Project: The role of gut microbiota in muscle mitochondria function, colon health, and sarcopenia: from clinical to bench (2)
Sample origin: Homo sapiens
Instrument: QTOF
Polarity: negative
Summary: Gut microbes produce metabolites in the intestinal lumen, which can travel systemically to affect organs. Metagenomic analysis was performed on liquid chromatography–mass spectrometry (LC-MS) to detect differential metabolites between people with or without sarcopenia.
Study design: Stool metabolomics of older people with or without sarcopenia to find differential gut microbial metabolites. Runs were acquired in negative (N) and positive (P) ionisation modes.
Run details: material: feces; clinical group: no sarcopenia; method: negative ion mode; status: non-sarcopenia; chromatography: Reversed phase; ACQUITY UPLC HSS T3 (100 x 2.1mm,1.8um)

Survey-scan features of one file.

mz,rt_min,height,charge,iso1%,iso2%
515.227,5.65,9.8e3,1,25,6
491.183,5.65,4.6e3,1,29,32
518.202,5.65,3.6e3,1,27,12
534.196,5.65,1.1e3,-,-,-
129.092,5.73,1.2e3,-,-,-
364.941,5.74,1.3e3,-,-,-
204.100,5.75,3.2e4,1,9,-
227.129,5.76,3.3e3,1,11,-
451.232,5.78,2.0e3,1,28,-
437.253,5.78,1.3e3,-,-,-
242.176,5.79,5.3e3,1,12,-
360.109,5.85,4.8e4,1,13,2
297.113,5.85,4.4e4,1,14,1
333.090,5.85,1.7e4,1,15,26
61.989,5.85,6.9e3,-,-,-
457.953,5.85,3.0e3,1,20,80
421.977,5.85,2.7e3,1,17,54
411.105,5.86,4.7e3,1,18,-
517.243,5.86,4.5e3,1,29,-
301.071,5.87,3.5e3,1,22,-
493.198,5.87,2.9e3,1,26,31
520.217,5.87,2.0e3,1,28,-
329.233,5.87,3.1e3,-,-,-
514.282,5.87,1.4e3,1,27,-
518.202,5.89,2.5e3,1,24,-
515.227,5.89,1.5e3,1,28,-
491.183,5.89,1.3e3,-,-,-
257.819,5.94,5.9e3,-,-,-
517.243,5.97,1.5e3,1,24,-
301.201,5.99,2.0e3,1,22,-
251.126,6.05,1.8e3,-,-,-
229.145,6.06,5.2e4,1,8,-
211.134,6.06,1.9e3,-,-,-
354.009,6.06,1.4e3,-,-,-
185.118,6.07,2.3e3,1,15,-
187.134,6.09,7.0e3,-,-,-
437.254,6.12,2.9e3,1,32,-
407.279,6.12,1.2e3,-,-,-
287.223,6.13,1.7e3,-,-,-
161.036,6.17,4.3e3,-,-,-
129.092,6.22,3.7e3,-,-,-
515.227,6.22,2.4e3,1,25,-
453.190,6.24,2.0e3,1,33,-
459.238,6.25,3.1e4,1,18,4
522.233,6.25,1.0e4,1,26,4
495.213,6.25,2.1e3,1,30,29
516.186,6.25,1.5e3,-,-,-
620.078,6.25,1.5e3,1,31,94
253.144,6.25,1.4e3,-,-,-
489.167,6.25,1.4e3,1,35,33
513.211,6.25,1.1e3,1,47,-
457.222,6.28,2.3e3,1,25,-
517.316,6.39,5.9e3,1,29,-
553.292,6.39,1.2e3,1,38,37
580.310,6.39,1.0e3,-,-,-
143.108,6.54,1.8e3,-,-,-
255.160,6.68,1.3e3,-,-,-
239.059,6.69,7.6e3,1,19,11
223.028,6.69,6.2e3,1,21,9
201.149,6.71,7.5e3,-,-,-
199.133,6.75,2.4e3,-,-,-
477.203,6.78,2.2e3,1,22,35
501.248,6.79,4.0e3,1,31,-
498.288,6.79,1.9e3,1,36,-
209.949,6.80,1.1e4,-,-,-
211.946,6.80,1.9e3,-,-,-
225.926,6.86,2.2e3,-,-,-
210.949,6.87,1.6e3,-,-,-
407.279,6.90,3.1e3,1,22,-
443.256,6.90,1.1e3,-,-,-
417.321,6.91,1.5e3,-,-,-
217.003,6.93,4.2e3,-,-,-
143.108,7.00,1.4e3,-,-,-
285.077,7.00,1.4e3,-,-,-
243.899,7.02,5.9e3,-,-,-
471.241,7.02,1.0e3,1,24,-
257.175,7.04,1.7e3,-,-,-
315.253,7.06,1.0e3,-,-,-
391.284,7.08,2.0e3,1,27,-
451.305,7.08,1.4e3,-,-,-
595.349,7.14,2.0e4,1,27,4
593.332,7.14,7.1e3,1,30,-
658.343,7.14,6.0e3,1,35,-
656.327,7.14,1.4e3,1,38,-
617.329,7.14,1.2e3,1,32,-
631.324,7.15,3.5e3,1,35,37
153.868,7.16,1.4e3,-,-,-
293.175,7.17,2.0e3,1,24,-
267.123,7.20,1.8e3,-,-,-
389.269,7.22,2.3e3,1,28,-
157.123,7.24,2.2e3,-,-,-
215.165,7.30,1.1e4,1,10,-
359.189,7.30,2.5e3,1,19,-
213.149,7.38,1.7e3,-,-,-
210.949,7.41,1.8e3,-,-,-
219.978,7.44,3.2e3,-,-,-
391.284,7.45,3.7e3,1,21,-
211.946,7.45,1.8e3,-,-,-
222.952,7.53,1.6e3,-,-,-
391.284,7.54,4.9e3,1,21,-
427.261,7.54,1.3e3,-,-,-
61.989,7.57,7.0e3,-,-,-
437.240,7.58,8.9e3,1,17,-
374.244,7.58,6.0e3,1,21,-
410.221,7.58,3.8e3,1,21,35
434.265,7.58,3.3e3,1,26,-
436.335,7.59,1.4e3,-,-,-
239.128,7.59,1.5e3,-,-,-
424.245,7.64,4.0e3,1,38,-
389.269,7.65,1.4e4,1,19,-
449.289,7.65,1.0e3,-,-,-
157.123,7.69,4.8e3,1,9,-
449.172,7.72,1.6e3,-,-,-
473.217,7.73,4.4e3,1,24,-
313.238,7.74,2.8e3,1,20,-
59.015,7.74,1.2e3,-,-,-
436.335,7.75,2.5e3,-,-,-
437.341,7.75,1.3e3,-,-,-
493.356,7.79,1.3e3,1,50,-
387.254,7.79,1.8e3,1,22,-
141.017,7.83,1.4e3,-,-,-
313.237,7.84,1.9e3,-,-,-
171.139,7.88,2.7e3,-,-,-
229.181,7.89,4.6e3,-,-,-
209.949,7.89,1.3e4,-,-,-
227.165,7.94,1.4e3,-,-,-
438.261,7.99,1.2e4,1,16,3
243.899,8.03,9.9e3,-,-,-
535.398,8.06,2.5e3,1,30,-
438.261,8.15,1.3e4,1,16,-
216.880,8.18,1.4e3,-,-,-
245.895,8.18,3.5e3,-,-,-
197.906,8.19,2.0e3,-,-,-
118.919,8.27,3.7e3,-,-,-
391.285,8.29,4.1e4,1,17,3
427.261,8.29,1.3e4,1,21,26
783.575,8.29,4.6e3,1,48,14
454.279,8.29,2.5e3,1,24,-
476.265,8.29,1.5e3,-,-,-
61.989,8.30,3.9e3,-,-,-
389.268,8.33,1.1e3,-,-,-
436.337,8.35,1.6e5,1,38,6
499.332,8.35,8.0e4,1,39,6
873.679,8.35,2.5e4,-,-,-
874.684,8.35,2.4e4,1,33,9
536.261,8.35,2.3e4,1,43,11
472.312,8.35,3.5e3,1,38,30
550.328,8.35,3.4e3,1,46,11
895.660,8.35,1.2e3,-,-,-
896.664,8.35,1.1e3,1,46,-
521.313,8.36,2.8e3,1,48,13
315.253,8.36,1.4e3,-,-,-
435.329,8.36,1.2e3,-,-,-
245.895,8.45,3.0e3,-,-,-
225.926,8.46,1.5e3,-,-,-
185.154,8.47,2.3e3,-,-,-
211.946,8.47,1.4e3,-,-,-
216.880,8.47,1.1e3,-,-,-
197.906,8.48,1.9e3,-,-,-
452.277,8.48,1.1e3,-,-,-
243.196,8.53,2.6e3,-,-,-
243.899,8.54,9.1e3,-,-,-
210.949,8.54,1.2e3,-,-,-
209.949,8.57,8.6e3,-,-,-
452.277,8.68,1.8e4,1,18,3
552.201,8.68,1.2e3,1,45,-
271.227,8.78,1.4e3,-,-,-
239.067,8.82,1.5e3,-,-,-
199.170,8.85,1.8e3,1,16,-
295.227,8.89,5.2e3,1,22,-
478.292,8.98,1.8e3,1,26,-
271.227,9.03,1.4e3,-,-,-
257.212,9.05,1.4e3,1,22,-
463.269,9.08,2.9e3,1,29,-
439.224,9.08,1.4e3,-,-,-
471.346,9.09,2.5e3,1,36,-
297.243,9.10,2.6e3,1,22,-
146.966,9.21,1.7e3,-,-,-
297.243,9.26,6.3e3,1,19,-
116.929,9.27,5.6e4,-,-,-
375.290,9.27,8.6e3,1,22,-
243.899,9.35,4.0e3,-,-,-
568.359,9.35,1.1e3,-,-,-
213.186,9.44,1.2e3,-,-,-
199.170,9.56,2.2e3,-,-,-
205.160,9.60,2.4e3,-,-,-
249.186,9.63,2.8e3,1,21,-
295.227,9.64,2.3e3,1,19,-
469.331,9.71,1.4e3,1,34,-
117.929,9.73,5.1e3,-,-,-
375.290,9.75,1.0e4,1,20,3
751.584,9.75,2.4e3,1,56,16
435.310,9.76,2.8e3,1,25,-
411.269,9.80,2.9e3,1,22,-
387.229,9.80,1.8e3,1,20,27
381.260,9.83,1.4e3,-,-,-
384.235,9.84,2.5e3,1,21,-
299.259,9.85,1.1e5,1,13,1
134.895,9.85,8.1e4,1,7,26
335.235,9.85,1.4e4,1,16,30
